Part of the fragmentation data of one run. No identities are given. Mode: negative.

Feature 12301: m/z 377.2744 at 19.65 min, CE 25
big peaks: 104.953	112.985 | mid-size peaks: 87.863	157.011	172.941	237.146	240.928	249.302	298.831	301.909	326.998

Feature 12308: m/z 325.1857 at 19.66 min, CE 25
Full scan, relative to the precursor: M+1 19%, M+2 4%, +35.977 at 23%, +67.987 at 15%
big peaks: 325.185 | small peaks: 92.927	102.956	104.953	112.985	118.964	119.946	121.943	129.975	144.904	189.008	217.142	265.149	316.742

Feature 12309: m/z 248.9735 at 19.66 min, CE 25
big peaks: 112.985	248.974 | small peaks: 180.973

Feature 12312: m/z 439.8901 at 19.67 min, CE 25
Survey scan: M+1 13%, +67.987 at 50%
big peaks: 112.985	119.947	235.927

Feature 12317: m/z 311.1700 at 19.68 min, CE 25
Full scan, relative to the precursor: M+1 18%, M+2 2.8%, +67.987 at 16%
big peaks: 174.956	311.170 | small peaks: 92.927	102.956	146.960	242.945	272.339

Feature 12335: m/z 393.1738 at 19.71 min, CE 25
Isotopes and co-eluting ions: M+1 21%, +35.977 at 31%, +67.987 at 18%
big peaks: 325.186 | mid-size peaks: 94.091	104.953	107.886	112.985	129.975	155.094	188.896	189.008	214.127	214.146	388.929

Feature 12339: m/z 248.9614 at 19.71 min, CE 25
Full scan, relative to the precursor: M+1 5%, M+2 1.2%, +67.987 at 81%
big peaks: 112.985 | small peaks: 180.973

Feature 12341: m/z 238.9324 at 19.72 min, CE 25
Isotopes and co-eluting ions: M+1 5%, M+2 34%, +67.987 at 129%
big peaks: 102.956 | mid-size peaks: 112.985 | small peaks: 111.008	170.945	171.012	171.066	171.102	195.140

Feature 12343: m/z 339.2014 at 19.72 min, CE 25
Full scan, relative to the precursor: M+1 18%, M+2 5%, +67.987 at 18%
big peaks: 339.201 | small peaks: 104.866	112.985	119.947	129.975	133.952	177.155	203.937

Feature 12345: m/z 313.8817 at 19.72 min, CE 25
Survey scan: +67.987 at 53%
big peaks: 119.946 | mid-size peaks: 92.927	177.907	184.058	201.993	245.986	246.795

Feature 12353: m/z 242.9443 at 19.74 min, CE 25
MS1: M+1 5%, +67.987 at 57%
big peaks: 146.961	174.956 | mid-size peaks: 122.894 | small peaks: 92.927	108.915	170.104	214.896	225.149

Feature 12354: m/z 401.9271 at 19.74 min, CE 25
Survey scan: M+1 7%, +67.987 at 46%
big peaks: 129.975 | mid-size peaks: 112.985	197.964	215.828	326.762	339.274	359.362

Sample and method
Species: Homo sapiens
Instrument: ABI Sciex 6600 TripleTOF
Study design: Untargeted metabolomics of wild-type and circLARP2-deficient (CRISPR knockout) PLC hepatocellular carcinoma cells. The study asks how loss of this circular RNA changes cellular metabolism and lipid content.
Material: Cultured cells
Genotype: wild type
Strain: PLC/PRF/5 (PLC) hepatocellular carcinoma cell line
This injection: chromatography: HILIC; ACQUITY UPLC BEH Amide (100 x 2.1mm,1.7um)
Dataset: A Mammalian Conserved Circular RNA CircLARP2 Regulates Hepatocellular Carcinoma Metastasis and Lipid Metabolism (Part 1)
